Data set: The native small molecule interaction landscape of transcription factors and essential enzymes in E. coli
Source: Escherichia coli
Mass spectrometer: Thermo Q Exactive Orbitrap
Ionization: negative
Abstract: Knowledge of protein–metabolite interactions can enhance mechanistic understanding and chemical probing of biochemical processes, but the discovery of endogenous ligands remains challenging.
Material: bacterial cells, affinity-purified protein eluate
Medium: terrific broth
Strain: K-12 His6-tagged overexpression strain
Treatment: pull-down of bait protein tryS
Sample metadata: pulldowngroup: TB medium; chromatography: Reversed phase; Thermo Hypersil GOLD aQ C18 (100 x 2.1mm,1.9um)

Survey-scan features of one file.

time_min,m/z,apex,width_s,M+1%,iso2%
1.07,115.075,3.2e5,19,-,-
1.07,216.968,3.0e5,10,-,-
1.07,154.993,2.9e5,9,-,-
1.07,277.985,2.8e5,7,-,-
1.07,378.922,2.8e5,10,-,-
1.07,295.946,2.7e5,8,-,-
1.07,675.769,2.3e5,9,-,-
1.07,495.877,2.2e5,9,-,-
1.07,129.091,2.1e5,47,-,-
1.07,914.685,2.1e5,9,-,-
1.07,444.895,2.1e5,12,-,-
1.07,734.794,2.0e5,8,-,-
1.07,642.807,2.0e5,9,-,-
1.07,1065.630,1.9e5,9,-,-
1.07,165.983,1.9e5,12,-,-
1.07,443.921,1.9e5,6,-,-
1.09,293.931,1.1e7,10,2,-
1.09,359.902,1.1e7,9,3,2
1.09,399.895,7.8e6,9,-,-
1.09,227.958,6.6e6,12,-,-
1.09,122.966,5.7e6,25,-,-
1.09,465.866,5.7e6,9,5,-
1.09,187.966,5.4e6,13,-,-
1.09,505.859,4.5e6,9,-,-
1.09,738.757,3.7e6,8,13,-
1.09,253.938,3.6e6,10,-,-
1.09,771.742,3.1e6,8,39,-
1.09,571.831,3.0e6,8,-,-
1.09,791.738,2.7e6,8,20,-
1.09,844.720,2.4e6,8,16,-
1.09,611.823,2.3e6,8,-,-
1.09,184.967,2.1e6,33,-,-
1.09,427.889,1.9e6,10,-,-
1.09,877.706,1.9e6,7,46,-
1.09,897.703,1.8e6,8,15,-
1.09,802.740,1.8e6,9,-,-
1.09,823.753,1.7e6,8,-,-
1.09,983.670,1.7e6,7,37,-
1.09,677.795,1.7e6,8,-,-
1.09,783.759,1.5e6,8,-,-
1.09,717.788,1.5e6,8,-,-
1.09,950.684,1.4e6,8,21,-
1.09,751.259,1.4e6,7,29,15
1.09,771.256,1.3e6,5,-,-
1.09,1003.666,1.3e6,7,19,-
1.09,1142.615,1.3e6,7,31,-
1.09,176.975,1.2e6,10,-,-
1.09,864.716,1.2e6,10,21,35
1.09,467.882,1.2e6,10,-,-
1.09,1116.637,1.2e6,8,-,-
1.09,789.403,1.1e6,7,-,-
1.09,204.970,1.1e6,19,-,-
1.09,805.735,1.1e6,6,28,-
1.09,804.241,1.1e6,6,37,-
1.09,121.031,1.1e6,10,-,-
1.09,533.854,1.0e6,9,-,-
1.09,680.784,1.0e6,9,-,-
1.09,614.813,1.0e6,10,-,-
1.09,873.376,9.9e5,7,-,-
1.09,1089.634,9.3e5,8,44,-
1.09,718.274,9.2e5,7,-,-
1.09,1056.646,9.1e5,8,29,-
1.09,786.749,8.7e5,9,-,-
1.09,998.675,8.5e5,8,-,-
1.09,858.717,7.8e5,7,30,49
1.09,995.688,7.7e5,7,-,-
1.09,698.278,7.7e5,7,-,-
1.09,333.923,7.6e5,9,-,-
1.09,824.238,7.4e5,7,-,-
1.09,911.700,7.2e5,7,-,-
1.09,1248.580,7.1e5,6,-,-
1.09,966.009,6.9e5,7,-,-
1.09,889.723,6.9e5,7,-,-
1.09,1109.631,6.8e5,7,-,-
1.09,150.961,6.6e5,16,-,-
1.09,944.019,6.5e5,7,-,-
1.09,639.819,6.4e5,9,-,-
1.09,686.275,6.1e5,9,84,-
1.09,792.238,5.9e5,7,93,-
1.09,851.747,5.8e5,9,-,-
1.09,772.243,5.8e5,8,44,-
1.09,1144.632,5.8e5,8,-,-
1.09,825.225,5.6e5,7,-,-
1.09,979.341,5.6e5,7,-,-
1.09,364.906,5.4e5,13,-,-
1.09,910.206,5.4e5,5,-,-
1.09,812.741,5.2e5,7,-,-
1.09,167.019,5.2e5,13,-,-
1.09,964.682,5.2e5,8,-,-
1.09,1162.608,5.1e5,8,-,-
1.09,745.784,5.1e5,8,-,-
1.09,1001.331,5.0e5,8,-,-
1.09,1049.983,4.9e5,5,-,-
1.09,878.208,4.9e5,7,-,-
1.09,873.704,4.8e5,9,-,-
1.09,679.811,4.7e5,9,-,-
1.09,1076.643,4.7e5,7,-,-
1.09,979.666,4.7e5,9,-,-
1.09,1141.645,4.5e5,6,-,-
1.09,836.742,4.5e5,7,-,-
1.09,1120.629,4.5e5,7,-,-
1.09,522.864,4.3e5,9,-,-
1.09,1017.664,4.3e5,7,-,-
1.09,726.776,4.2e5,5,-,-
1.09,732.272,4.2e5,7,-,-
1.09,1195.598,4.2e5,7,-,-
1.09,892.710,4.2e5,8,-,-
1.09,963.187,4.2e5,6,-,-
1.09,1288.573,4.2e5,8,-,-
1.09,785.253,4.1e5,7,-,-
1.09,803.753,4.0e5,7,-,-
1.09,267.951,4.0e5,9,-,-
1.09,1070.648,4.0e5,7,-,-
1.09,930.202,3.9e5,6,-,-
1.09,730.777,3.9e5,6,-,-
1.09,1035.680,3.9e5,8,-,-
1.09,706.778,3.8e5,8,-,-
1.09,917.699,3.8e5,7,68,-
1.09,318.950,3.7e5,5,-,-
1.09,931.191,3.7e5,8,-,-
1.09,1085.305,3.6e5,7,-,-
1.09,242.947,3.6e5,9,-,-
1.09,906.685,3.6e5,12,57,-
1.09,1354.546,3.5e5,6,-,-
1.09,252.979,3.5e5,7,-,-
1.09,754.416,3.4e5,7,80,-
1.09,789.735,3.3e5,8,166,-
1.09,838.235,3.3e5,5,-,-
1.09,1226.590,3.3e5,8,-,-
1.09,1071.973,3.3e5,6,-,-
1.09,984.172,3.2e5,7,-,-
1.09,782.788,3.2e5,5,-,-
1.09,825.059,3.1e5,7,170,-
1.09,957.711,3.1e5,7,-,-
1.09,877.220,3.0e5,5,-,-
1.09,1104.635,3.0e5,7,-,-
1.09,1085.631,3.0e5,12,-,-
1.09,645.295,3.0e5,7,-,-
1.09,481.899,3.0e5,7,-,-
1.09,700.273,2.9e5,5,92,-
1.09,812.065,2.8e5,7,-,-
1.09,282.940,2.8e5,8,-,-
1.09,779.757,2.8e5,7,-,-
1.09,1012.646,2.8e5,9,59,-
1.09,750.773,2.7e5,5,-,-
1.09,271.949,2.7e5,10,-,-
1.09,1215.594,2.6e5,7,-,-
1.09,1101.651,2.6e5,6,-,-
1.09,536.842,2.5e5,12,-,-
1.09,832.739,2.5e5,5,-,-
1.09,1250.596,2.5e5,5,-,-
1.09,547.870,2.4e5,7,-,-
1.09,1072.638,2.4e5,12,-,-
1.09,1131.626,2.4e5,7,-,-
1.09,1078.642,2.4e5,8,-,-
1.09,164.954,2.3e5,23,-,-
1.09,874.046,2.3e5,6,-,-
1.09,822.054,2.3e5,7,-,-
1.09,1301.563,2.2e5,5,-,-
1.09,733.765,2.2e5,6,-,-
1.09,879.364,2.2e5,12,-,-
1.09,587.863,2.1e5,6,-,-
1.09,804.743,2.1e5,7,-,-
1.09,929.717,2.1e5,5,-,-
1.09,840.757,2.1e5,10,-,-
1.09,915.357,2.0e5,9,-,-
1.09,401.910,2.0e5,6,-,-
1.09,694.802,1.9e5,6,-,-
1.09,800.764,1.9e5,8,-,-
1.09,545.851,1.9e5,5,-,-
1.09,293.176,1.9e5,6,-,-
1.09,880.033,1.7e5,7,-,-
1.11,612.796,1.1e7,13,12,-
1.11,824.725,9.7e6,10,17,10
1.11,718.760,8.5e6,9,22,12
1.11,930.689,6.7e6,10,17,12
1.11,546.824,6.7e6,15,7,-
1.11,665.778,5.0e6,8,31,-
1.11,685.774,4.4e6,8,12,-
1.11,190.954,4.1e6,25,-,-
1.11,296.919,4.0e6,17,-,-
1.11,652.789,3.9e6,12,16,31
1.11,632.792,3.9e6,8,9,-
1.11,362.891,3.6e6,15,4,-
1.11,1036.652,3.3e6,7,25,19
1.11,256.926,3.0e6,21,-,-
1.11,758.753,2.8e6,12,21,18
1.11,559.813,2.7e6,12,42,-
1.11,402.883,2.6e6,16,-,-
1.11,468.854,2.1e6,14,-,-
1.11,166.956,1.9e6,23,-,-
1.11,1014.669,1.8e6,10,14,12
1.11,480.852,1.8e6,17,-,-
1.11,908.705,1.7e6,10,22,15
1.11,646.790,1.5e6,8,13,-
1.11,508.848,1.4e6,13,-,-
1.11,230.947,1.4e6,21,-,-
1.11,574.819,1.4e6,12,-,-
1.11,699.772,1.3e6,8,21,-
1.11,752.754,1.3e6,8,27,21
